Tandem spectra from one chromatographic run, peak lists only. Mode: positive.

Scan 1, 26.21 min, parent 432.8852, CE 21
{334.3426, 421} {280.6924, 455}
{263.2542, 398} {211.1234, 402}
{148.0128, 439} {126.0400, 435}
{98.9843, 1000} {94.9078, 430}
{70.9997, 484}

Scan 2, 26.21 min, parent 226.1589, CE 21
{226.1592, 1000} {154.1591, 438}
{123.0928, 189} {122.1484, 199}
{90.9767, 385} {51.0682, 229}

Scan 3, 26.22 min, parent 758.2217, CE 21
{758.2208, 1000} {634.2092, 30}
{503.1062, 102} {454.4932, 28}
{429.0887, 162} {415.0374, 152}
{359.0274, 210} {355.0710, 131}
{341.0179, 55} {299.0617, 332}
{281.0507, 112} {239.0947, 75}
{225.0429, 62} {221.0848, 73}
{184.0736, 27} {167.0554, 68}
{149.0447, 67} {91.0572, 33}

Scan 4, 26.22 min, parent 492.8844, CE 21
{492.8846, 268} {245.1075, 140}
{158.9641, 533} {114.9199, 131}
{102.1276, 1000} {71.1052, 131}

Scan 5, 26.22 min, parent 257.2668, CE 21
{257.2666, 1000} {118.0187, 53}

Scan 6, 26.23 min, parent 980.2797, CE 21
{980.2812, 1000} {812.7703, 309}
{619.6063, 296} {399.8344, 298}

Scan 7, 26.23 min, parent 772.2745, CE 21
{772.2733, 1000} {395.2492, 612}
{377.8463, 744} {369.1208, 685}
{295.1032, 679} {184.0736, 654}
{97.9195, 679}

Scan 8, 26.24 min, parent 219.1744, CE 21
{219.1744, 1000} {203.0853, 237}
{100.9789, 44} {60.0427, 44}
{58.9630, 43} {56.0474, 46}
{48.9985, 44}

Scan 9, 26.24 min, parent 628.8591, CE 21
{573.3953, 1000} {568.9528, 912}
{195.1545, 721} {116.0448, 724}
{101.0197, 804}

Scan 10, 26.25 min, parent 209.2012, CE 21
{209.2011, 1000} {203.0852, 116}
{119.0064, 15} {112.0040, 15}

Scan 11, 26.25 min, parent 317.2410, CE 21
{260.0471, 215} {235.2583, 218}
{163.2086, 229} {120.0142, 218}
{102.1278, 1000} {60.0326, 218}
{53.8928, 243}

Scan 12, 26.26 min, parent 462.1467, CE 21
{458.9274, 136} {428.4294, 130}
{385.4595, 128} {251.8551, 121}
{203.0853, 1000} {179.9041, 112}
{147.0417, 116}

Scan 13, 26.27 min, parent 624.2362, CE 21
{624.2361, 1000} {607.2096, 372}
{325.3844, 362} {316.1993, 371}
{295.1053, 440} {239.0943, 684}
{225.0430, 473} {221.0843, 498}
{173.1620, 357} {89.0131, 384}
{84.0527, 352}

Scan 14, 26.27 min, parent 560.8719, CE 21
{531.2971, 776} {505.1656, 853}
{434.3208, 908} {162.0849, 1000}

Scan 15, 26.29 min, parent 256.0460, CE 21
{256.0463, 1000} {202.0682, 66}
{194.0095, 789} {88.9796, 89}
{62.0745, 78}

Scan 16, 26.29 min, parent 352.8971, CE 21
{196.7646, 1000} {161.6233, 777}
{137.2887, 918} {130.6436, 805}
{120.8161, 836} {71.1527, 858}
{64.9598, 732} {62.4823, 839}

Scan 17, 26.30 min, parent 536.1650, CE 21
{536.1658, 529} {487.8403, 165}
{467.8770, 154} {325.8088, 156}
{299.0627, 306} {281.0528, 226}
{203.0854, 1000} {86.1042, 147}

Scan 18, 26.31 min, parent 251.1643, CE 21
{251.1644, 1000} {233.1904, 146}
{208.9941, 111} {188.9309, 151}
{105.1197, 135} {98.9843, 207}

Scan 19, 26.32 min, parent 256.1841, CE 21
{256.1842, 1000} {194.0093, 65}
{125.1076, 12} {91.0115, 9}
{74.9298, 10} {74.0204, 10}
{62.0279, 9} {53.9411, 9}

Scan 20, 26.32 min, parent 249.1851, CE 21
{249.1841, 1000} {163.0962, 114}
{53.0292, 113}

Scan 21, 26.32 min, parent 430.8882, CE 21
{366.8398, 164} {320.9205, 170}
{207.2066, 162} {203.0850, 1000}
{158.9641, 588} {98.9842, 342}
{93.0985, 155} {62.9288, 168}
{60.0857, 156} {56.0710, 160}

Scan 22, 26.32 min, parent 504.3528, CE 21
{318.6859, 699} {276.7448, 645}
{103.1289, 808} {62.0501, 1000}

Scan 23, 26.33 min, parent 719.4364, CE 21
{566.2338, 807} {418.3445, 911}
{352.3122, 818} {191.2431, 1000}
{94.9091, 798} {80.8871, 912}

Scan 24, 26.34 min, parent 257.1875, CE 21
{257.1873, 1000} {203.0824, 93}
{202.0773, 415} {154.0416, 49}
{78.9010, 45} {51.0041, 47}

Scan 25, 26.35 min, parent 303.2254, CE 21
{203.0848, 170} {202.0777, 1000}
{103.0382, 148} {102.1274, 781}

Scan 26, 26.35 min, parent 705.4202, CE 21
{392.7006, 149} {363.2869, 152}
{341.2194, 143} {202.0779, 1000}
{184.0737, 187}

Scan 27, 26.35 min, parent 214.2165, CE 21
{214.2163, 1000} {158.0269, 388}
{154.1586, 289} {141.0003, 198}
{90.9382, 58} {61.9001, 50}
{54.0009, 49}

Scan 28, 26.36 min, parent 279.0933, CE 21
{279.0924, 591} {251.0704, 107}
{223.0754, 148} {222.8225, 78}
{203.0840, 129} {202.0775, 525}
{167.0338, 211} {149.0232, 1000}
{102.9394, 80} {57.9764, 70}
{57.0700, 135}

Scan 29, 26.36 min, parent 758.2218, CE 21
{758.2208, 1000} {503.1069, 75}
{487.0583, 25} {429.0891, 118}
{415.0377, 147} {359.0283, 163}
{355.0691, 138} {341.0187, 40}
{336.1189, 24} {299.0617, 326}
{281.0513, 105} {239.0948, 75}
{225.0429, 75} {221.0847, 56}
{202.0775, 157} {184.0728, 112}
{167.0555, 58} {149.0448, 55}

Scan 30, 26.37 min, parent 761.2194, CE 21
{761.2215, 1000} {593.0807, 131}
{383.3083, 125} {301.0607, 132}
{300.0638, 130} {281.0519, 107}
{248.1412, 101} {203.2094, 89}
{203.0856, 181} {184.0736, 521}
{116.8478, 99}

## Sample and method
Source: Homo sapiens; human cytomegalovirus
Instrument: Thermo Orbitrap Exploris 240
Preparation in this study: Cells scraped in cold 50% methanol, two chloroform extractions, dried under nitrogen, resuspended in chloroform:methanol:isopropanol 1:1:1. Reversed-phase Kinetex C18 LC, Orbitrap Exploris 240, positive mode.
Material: cultured primary fibroblast cells
Strain: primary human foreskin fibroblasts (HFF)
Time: 72 hours post infection
Method: positive mode, reversed phase C18
Treatment: HCMV infection with vehicle (water)
Study: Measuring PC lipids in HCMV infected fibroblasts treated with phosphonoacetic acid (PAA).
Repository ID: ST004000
